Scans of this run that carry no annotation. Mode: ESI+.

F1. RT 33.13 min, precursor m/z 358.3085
340.3768	100
296.3254	24
341.2682	22
215.1781	17
315.2061	10
135.0182	9
221.1952	9
271.1063	7
298.2321	6
205.1247	6

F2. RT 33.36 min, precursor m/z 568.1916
519.1917	100
371.1136	49
518.5475	10
551.5530	10
507.4827	9
550.6802	8
549.7302	6
508.5228	4
181.0966	3
503.3001	3

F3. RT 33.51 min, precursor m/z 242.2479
225.1964	100
184.9423	31
206.1877	27
134.9979	26
168.1065	26
150.0325	25
169.1226	24
197.1980	24
198.9383	23
187.1214	22

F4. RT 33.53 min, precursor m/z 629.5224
431.3369	100
629.5226	78
475.3996	58
517.3973	53
543.4622	28
363.2742	23
388.2820	10
487.3997	9
140.1070	9
500.4066	8

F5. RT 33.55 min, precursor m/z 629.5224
518.4809	100
517.4882	54
476.4973	14
475.4868	14
543.6271	11
431.3836	9
363.3167	4
487.4995	4
364.3951	3
615.5703	3

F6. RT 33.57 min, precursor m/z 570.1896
521.1379	100
553.5690	41
509.4737	33
552.5321	25
373.1246	20
551.4934	12
485.1341	10
372.2800	9
512.5053	7
371.1748	7

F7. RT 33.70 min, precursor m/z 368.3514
340.3485	100
298.2978	62
368.3471	61
310.2950	34
350.3439	33
324.3258	17
282.3184	17
351.3549	6
299.3348	4
270.3286	3

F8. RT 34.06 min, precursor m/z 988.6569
513.3544	100
713.4822	82
313.2123	63
401.2065	9
841.5142	7
255.1963	5
641.4786	3
529.3163	2
971.7075	2
455.3555	2

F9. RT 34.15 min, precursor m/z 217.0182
154.9583	100
199.1053	97
173.0703	83
157.1314	76
133.0730	12
95.0658	6
175.0346	6
171.0498	6
155.8553	6
161.0895	5

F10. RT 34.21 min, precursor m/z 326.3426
309.2495	100
250.9579	99
291.2675	72
308.1886	51
284.2459	23
266.1680	21
290.3033	15
174.9522	13
109.0734	12
137.1262	11

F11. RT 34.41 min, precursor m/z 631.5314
631.5304	100
519.4042	24
518.4017	18
432.3402	13
476.4036	12
433.3434	10
477.4060	8
545.4693	6
475.4000	4
431.3379	4

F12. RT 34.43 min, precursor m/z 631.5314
519.4267	100
518.4265	73
545.4766	16
432.3792	14
433.4350	12
517.4783	10
544.5728	8
476.4634	8
520.4278	7
477.4483	7

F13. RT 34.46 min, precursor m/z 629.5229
629.5233	100
517.3982	37
431.3374	19
543.4622	8
475.4003	8
461.3357	3
487.3998	3
363.2748	2
614.4998	2
557.4790	1

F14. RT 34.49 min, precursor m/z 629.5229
517.4361	100
431.3665	20
543.4884	15
487.4416	8
461.3493	5
475.4312	5
364.2867	4
518.3719	2

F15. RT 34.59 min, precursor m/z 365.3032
347.3012	100
329.3137	24
323.1132	18
307.2735	16
348.3584	14
319.3647	13
281.2846	11
179.1100	10
309.2954	10
263.2517	9

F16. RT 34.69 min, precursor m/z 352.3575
335.2995	100
317.3302	40
248.2174	22
88.0718	22
213.2027	19
269.2830	16
336.2242	15
283.3130	14
323.3276	14
184.2123	13

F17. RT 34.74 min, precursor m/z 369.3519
369.3549	100
352.2975	54
351.2644	31
287.2679	30
243.2035	28
324.3904	28
233.1402	26
161.0308	20
257.2422	19
135.0635	18

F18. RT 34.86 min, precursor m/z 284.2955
267.2249	100
249.2104	53
266.2285	15
248.2378	8
247.2306	4
164.1287	3
200.2417	3
142.8605	3
227.1681	3
112.0315	3

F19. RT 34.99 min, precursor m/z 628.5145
517.4655	100
431.3706	25
543.4871	17
475.4832	10
487.4663	8
461.4184	6
364.3396	4
500.4807	2
599.5519	2

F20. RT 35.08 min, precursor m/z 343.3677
281.7576	100
103.8482	94
91.1175	94
271.0463	90
308.8127	76

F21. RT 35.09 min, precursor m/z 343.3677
325.2708	100
313.2667	49
240.2880	48
326.3435	47
308.2039	37
288.2874	34
279.1892	28
171.1359	28
255.2916	28
270.2758	25

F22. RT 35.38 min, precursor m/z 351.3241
333.3080	100
315.3204	13
97.0181	11
334.2212	10
207.1474	9
267.1778	9
305.3336	9
249.1518	8
221.1815	8
165.0815	7

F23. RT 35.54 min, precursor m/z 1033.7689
948.7606	100
913.4411	91
973.4062	70
906.3294	67
998.7781	53
989.4554	49
949.5570	38
888.5831	32
846.6586	25
863.2893	24

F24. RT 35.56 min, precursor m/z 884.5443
797.6406	100
866.4496	86
825.8257	53
799.8149	50
624.7882	27
810.6174	24
783.7185	24
738.0566	21
283.2902	20
824.1733	20

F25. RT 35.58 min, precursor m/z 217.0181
155.0985	100
157.0616	87
173.0827	86
198.9917	71
175.1428	29
129.1236	23
155.9125	19
107.0020	14
147.1656	13
129.9413	12

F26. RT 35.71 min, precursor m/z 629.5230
518.4005	100
629.5195	56
432.3403	45
517.3967	30
476.4032	23
431.3368	21
544.4639	19
475.3988	14
462.3367	8
488.3979	6

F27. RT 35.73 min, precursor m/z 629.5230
518.4296	100
517.4575	31
432.3472	15
544.4489	13
519.5204	12
488.5303	9
476.4436	7
475.7964	7
431.4414	7
543.5198	7

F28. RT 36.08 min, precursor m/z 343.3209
214.8749	100

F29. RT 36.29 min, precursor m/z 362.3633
345.3001	100
307.1829	35
177.0839	20
235.1959	19
302.3283	14
277.3315	13
303.1942	12
289.2314	11
218.2639	11
320.2987	10

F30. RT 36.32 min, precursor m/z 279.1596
204.9896	100
279.1576	66
261.2409	53
149.0035	47
262.2038	42
263.2601	27
166.9802	18
243.1987	13
244.2772	13
221.1493	10

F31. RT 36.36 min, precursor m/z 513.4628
458.2825	100
402.2199	72
252.1179	10
494.2581	9
276.7354	9
386.3896	9
164.9201	9
217.0409	8
295.6749	8
345.1911	8

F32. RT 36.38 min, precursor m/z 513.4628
458.3823	100
402.3318	24
495.2791	21
496.4576	10
457.4206	7
505.3148	6
308.3083	5
429.1243	5
428.1707	4
383.2627	4

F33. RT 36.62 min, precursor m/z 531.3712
513.5276	100
488.3742	39
514.5540	37
459.5147	25
496.5604	24
473.4743	21
503.5715	18
434.9236	17
495.4962	16
489.1714	16

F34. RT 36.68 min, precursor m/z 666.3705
621.3114	100
509.1866	51
433.1551	30
453.1240	24
279.1152	21
223.0526	20
271.2064	11
335.1780	7
215.1437	6
565.2491	6

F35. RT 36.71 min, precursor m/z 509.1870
453.1782	100
223.0709	13
279.1185	8
397.1384	5

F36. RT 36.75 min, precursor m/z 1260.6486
950.5924	100
1009.3511	14
759.3828	11
489.3588	11
1242.7463	10
951.3660	8
522.8339	8
910.3654	5
1202.7035	4
969.6671	4

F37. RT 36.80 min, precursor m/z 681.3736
621.3221	100
622.2628	16
183.9713	11
673.1588	6
663.5980	3
185.1223	3
664.5726	2
547.4658	2

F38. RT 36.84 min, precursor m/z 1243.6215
622.4341	100
621.3265	67
623.3572	51
566.2774	4
567.3599	3
991.3484	3

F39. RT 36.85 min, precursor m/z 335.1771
279.1280	100
243.1811	39
223.0348	23
271.2236	23
277.1467	12
317.3473	12
215.1449	6
281.1346	5
205.0423	5
213.2324	4

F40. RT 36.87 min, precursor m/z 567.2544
511.2235	100
510.2887	30
337.1674	8
336.1649	7
455.1738	5
273.1949	4
335.1099	4
272.1782	3
271.1734	3
509.3050	3

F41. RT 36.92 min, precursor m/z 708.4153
184.0735	100
185.0774	11
621.3162	11
477.1498	5
341.7792	4
616.3212	4
232.9102	4
92.8606	3

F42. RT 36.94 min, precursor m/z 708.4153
621.4737	100
183.9903	32
690.6429	21
691.5925	19
620.8688	15
185.0077	12
663.5635	8
652.0052	7
648.6804	7
364.3578	7

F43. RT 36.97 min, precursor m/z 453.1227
397.0906	100
223.0235	27
279.1050	8
241.0554	3

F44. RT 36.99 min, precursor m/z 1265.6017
644.3975	100
645.3928	63
643.3961	57

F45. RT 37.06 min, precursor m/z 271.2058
215.1245	100
159.0182	37
121.0396	6
187.1725	5
253.2867	4
173.1203	3
243.1626	3
213.0436	3
241.2227	2
215.8520	2

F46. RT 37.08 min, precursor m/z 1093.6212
473.3146	100
361.1678	37
621.3325	29
417.2474	28
305.0798	12
249.0170	5

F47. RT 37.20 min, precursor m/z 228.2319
210.1842	100
193.2469	92
211.1338	76
128.0889	59
88.0696	43
172.0144	40
186.0958	30
102.0572	19
141.1092	17
123.8452	17

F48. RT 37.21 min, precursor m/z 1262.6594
951.0388	100
951.9686	72
1219.5010	20
1180.3142	13
623.5062	11
1057.5156	9
1022.0132	9
1115.2687	8
978.5042	5
1201.6176	5

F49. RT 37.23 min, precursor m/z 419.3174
126.9637	100
275.0688	97
293.1540	77
85.0385	31
363.2438	26
261.0493	21
141.0541	19
113.0218	17
289.0851	16
71.0885	14

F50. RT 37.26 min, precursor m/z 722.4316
496.3470	100
183.9289	48
623.3420	41
705.6642	19
468.3530	18
621.4624	17
704.6674	16
704.0371	11
622.6457	10
662.4958	9

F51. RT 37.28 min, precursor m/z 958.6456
509.1855	100
621.3107	90
453.1228	31
279.1151	28
271.2059	19
565.2499	18
223.0524	16
335.1771	12
433.1549	12
215.1431	8

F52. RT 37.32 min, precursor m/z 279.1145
223.0760	100
215.1446	35
205.0305	27
261.2321	10
187.1315	9
149.0538	5
193.0844	5
159.0807	4
262.2619	3
167.0844	3

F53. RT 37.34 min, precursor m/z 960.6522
622.3908	100
623.3718	87
621.3882	36
340.3247	2

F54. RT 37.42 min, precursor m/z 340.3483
323.3944	100
305.3601	46
322.3706	8
304.3686	4
270.3262	3
303.3673	3
256.2993	2
241.2658	2
213.2109	2
242.2759	2

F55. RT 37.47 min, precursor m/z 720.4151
621.3745	100
364.2867	22
184.0103	11
579.5782	6
702.6689	6
357.3596	4
605.6613	4
677.6646	3
676.6247	3
265.2309	2

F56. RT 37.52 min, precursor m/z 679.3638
621.3877	100
661.8286	91
633.6091	68
660.5226	54
649.6870	54
503.6636	51
585.4454	49
431.4666	45
279.2921	41
546.5672	39

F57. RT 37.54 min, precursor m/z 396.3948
223.0522	100
241.0628	26
159.0807	10
284.3318	8
378.3723	5
205.0418	5
175.0157	4
143.0856	4
128.9535	3
239.0450	3

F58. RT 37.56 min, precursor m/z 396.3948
378.3112	100
222.9655	95
379.1756	21
241.1073	17
323.1398	14
336.1953	13
354.2529	12
360.3969	11
350.1475	10
380.2431	9

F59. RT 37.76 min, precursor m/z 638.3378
582.2467	100
526.1840	32
581.2418	14
525.1794	10
394.0899	8
393.0895	7
337.0255	6
488.8244	3
356.8668	3
334.2355	3

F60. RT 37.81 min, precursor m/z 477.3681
102.1277	100
297.0328	100
128.9535	97
192.0459	93
264.0843	92
296.0838	86
463.8567	85
351.7596	85
101.8648	84
250.1611	83

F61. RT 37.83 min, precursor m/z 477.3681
459.5180	100
460.4522	32
434.3403	22
421.3548	20
417.3779	16
441.4862	16
418.4714	12
392.2029	11
405.2465	9
467.7305	9

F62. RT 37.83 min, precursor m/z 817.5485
219.1747	100
505.2334	39
163.1121	20
433.2336	20
407.2566	20
313.2746	16
385.2749	14
184.0737	9
120.9662	9
283.0189	3

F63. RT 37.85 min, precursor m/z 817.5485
632.2771	100
576.2844	71
505.2629	49
688.4489	19
433.2389	11
219.1204	10
799.6644	6
507.2617	3
687.7043	3
575.3176	3

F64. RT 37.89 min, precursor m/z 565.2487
509.2032	100
547.3035	24
335.1287	16
271.1654	10
453.1957	7
424.4751	6
548.4150	5
371.1879	4
215.1330	4
279.1012	4

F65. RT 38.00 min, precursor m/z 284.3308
267.2364	100
249.2181	43
266.2352	15
247.2800	5
200.1822	3
186.2123	3
185.1634	3
178.1960	3
214.2322	3
225.1860	3

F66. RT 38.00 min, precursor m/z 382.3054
382.3056	100
284.3315	27
364.3575	4
99.0440	4
338.3415	2
320.1644	1
270.3170	1
97.9792	1
261.9220	1
243.1789	1

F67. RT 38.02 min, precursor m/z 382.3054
364.3794	100
365.3887	28
308.3421	10
352.3363	6
322.2196	6
296.2473	5
318.3685	5
323.1823	5
303.3365	4
297.0318	4

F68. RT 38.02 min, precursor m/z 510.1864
237.0796	100
239.0763	76
238.0802	30
223.0525	11
454.1267	9
224.0553	8
313.0953	3
280.1205	3
453.1264	3
180.1741	2

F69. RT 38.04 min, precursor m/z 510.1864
461.1520	100
239.0323	15
237.1035	13
454.2291	10
491.4888	7
238.0491	6
492.5536	5
460.3456	4
493.5574	3
459.4668	2

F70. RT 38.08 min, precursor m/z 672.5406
560.5060	100
475.4657	38
612.6155	21
501.5697	7
613.5740	6
500.5308	5
556.4565	5
561.6506	3
617.4664	3
657.5994	3

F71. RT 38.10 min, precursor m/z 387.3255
201.0854	100
370.3958	20
369.3003	14
173.0988	10
219.1706	10
202.1056	6
352.4109	4
331.2497	2
351.3770	2

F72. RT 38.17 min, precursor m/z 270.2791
252.2133	100
253.2141	49
207.0257	17
235.2453	17
212.1965	11
123.0368	9
196.0836	9
225.2193	7
228.1585	5
88.0064	5

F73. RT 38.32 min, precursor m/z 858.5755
771.6320	100
516.7442	56
673.6349	55
659.7171	47
599.0280	40
572.9246	38
184.0412	37
849.6273	34
770.8374	31
799.5262	31

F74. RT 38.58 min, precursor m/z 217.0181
173.0945	100
199.0948	90
155.0448	56
157.1551	38
110.9795	11
114.0990	10
159.0936	9
158.1124	5
130.0517	5
121.0954	5

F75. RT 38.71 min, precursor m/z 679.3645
662.7479	100
661.6570	82
619.4989	30
561.5231	26
621.5872	20
603.6908	19
559.3562	19
184.0790	18
518.8610	17
585.7722	17

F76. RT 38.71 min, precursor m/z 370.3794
195.0364	100
352.3580	47
116.9681	22
268.9488	6
310.9983	5
300.3273	4
97.1007	4
95.0861	4
325.3324	3
329.0074	3

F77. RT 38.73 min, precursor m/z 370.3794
352.3763	100
353.2914	13
329.0592	9
354.9299	6
195.1047	3
296.1906	3
311.2886	3
294.9385	3
282.3130	3
340.3853	2

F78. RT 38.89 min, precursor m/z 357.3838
339.2884	100
297.8394	39
269.1547	23
231.1801	20
283.2597	15
311.2708	15
175.1581	14
341.1082	14
314.8287	14
301.1810	13

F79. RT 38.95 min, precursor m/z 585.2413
568.2292	100
211.1603	33
567.5812	22
339.9763	20
566.6588	5
299.2956	3

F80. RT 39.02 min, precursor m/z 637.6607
581.2430	100
525.1818	21
393.0854	7

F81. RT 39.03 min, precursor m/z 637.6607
581.2715	100
582.2545	20
326.2970	18
312.2715	4
525.1962	3

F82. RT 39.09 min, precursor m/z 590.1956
573.5195	100
572.5353	78
571.6273	44
554.6052	26
530.4970	18
506.1721	14
546.6946	13
515.4815	12
531.6652	12
545.6652	12

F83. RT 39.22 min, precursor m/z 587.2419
570.1082	100
211.1460	18
341.9806	11
569.0342	10
568.0537	5
212.1087	4
527.1725	4
529.4857	3
541.5019	3
543.3842	3

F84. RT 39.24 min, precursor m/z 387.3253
387.3288	100
201.0717	93
369.4105	13
173.0408	9
219.0779	8
202.0877	6
331.1730	5
370.2853	2

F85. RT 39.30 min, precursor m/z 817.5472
505.3452	100
688.4476	57
744.4442	46
799.6402	39
433.3141	32
507.2402	30
479.3032	22
457.3586	16
632.5714	16
800.6551	12

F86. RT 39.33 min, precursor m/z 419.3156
275.0682	100
127.0209	55
293.1359	23
85.0637	17
148.9640	13
289.1221	9
261.0681	8
141.0376	4
401.4271	4
113.0578	4

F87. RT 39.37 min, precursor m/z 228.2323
211.1570	100
210.0735	81
193.1678	23
102.1399	22
185.9831	19
175.1733	17
160.1036	15
128.0512	14
158.1794	13
192.2444	11

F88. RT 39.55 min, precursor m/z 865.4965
865.4938	100
509.2051	47
463.1986	24
510.3154	8
847.6163	4
527.2637	3
464.3255	2
848.6204	2
579.5578	1
481.3622	1

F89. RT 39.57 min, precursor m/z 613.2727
595.6179	100
357.1705	34
443.7682	32
555.4851	31
358.0582	25
518.8092	24
528.3860	22
596.4944	20
553.2786	18
356.2009	14

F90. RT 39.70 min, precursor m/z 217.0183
157.0316	100
155.0629	100
172.9947	93
199.0533	92
175.0680	23
171.0516	15
132.9255	15
158.9879	12
200.1239	12
129.0315	11

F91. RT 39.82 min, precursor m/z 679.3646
661.6377	100
662.6155	55
621.5956	52
660.6278	42
619.6170	35
643.6533	30
623.4907	27
469.8952	22
457.3855	18
633.6706	17

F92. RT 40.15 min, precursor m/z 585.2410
568.3618	100
567.6285	58
211.1727	22
472.4732	19
340.1035	19
566.6846	8
525.4417	8
299.2568	8
446.3721	7
500.3153	7

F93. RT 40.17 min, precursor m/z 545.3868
527.5134	100
528.4850	49
485.4460	40
487.5220	31
500.3957	18
510.3966	18
486.3882	16
427.4143	16
499.3554	15
209.1410	15

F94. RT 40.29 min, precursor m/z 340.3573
268.2715	100
286.3069	98
284.3223	70
285.2842	27
267.2636	25
266.2592	20
322.3548	15
248.2187	13
97.1002	10
123.1057	8

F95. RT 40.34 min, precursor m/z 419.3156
275.0687	100
127.0197	40
148.9764	21
293.1377	15
85.1190	11
71.0499	5
261.1327	3
401.4002	3
289.1905	2

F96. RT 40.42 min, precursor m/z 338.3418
321.3088	100
303.2501	43
285.3159	12
320.3414	8
240.2557	7
226.1530	5
247.1658	4
96.9991	4
265.1454	4
149.1025	4

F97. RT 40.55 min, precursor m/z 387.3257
201.0393	100
369.3481	13
173.0006	11
217.1777	10
219.1730	9
243.1422	9
202.2183	7
331.2676	3
370.2302	3
145.0214	2

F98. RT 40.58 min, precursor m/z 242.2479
225.1087	100
224.1589	92
182.0229	46
207.2152	37
183.1763	27
196.2004	25
88.0934	22
115.0684	17
184.1564	13
137.0354	13

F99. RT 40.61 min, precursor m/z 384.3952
323.3026	100
366.3721	55
310.3878	39
367.4061	18
171.0465	8
293.2582	8
227.1394	7
175.0629	7
147.0826	7
103.0721	6

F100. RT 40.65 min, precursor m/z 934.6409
749.3625	100
731.5488	25
693.4071	22
805.5375	19
787.5614	16
843.6008	11
527.4039	9
804.8390	6
899.6539	6
637.5300	6

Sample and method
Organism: Homo sapiens
Mass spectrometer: LTQ Orbitrap Velos
Treatment: mock infection
Material: Calu-3 2B4 cells
Time: 18 hours
Method: lipidomics, positive mode
Project: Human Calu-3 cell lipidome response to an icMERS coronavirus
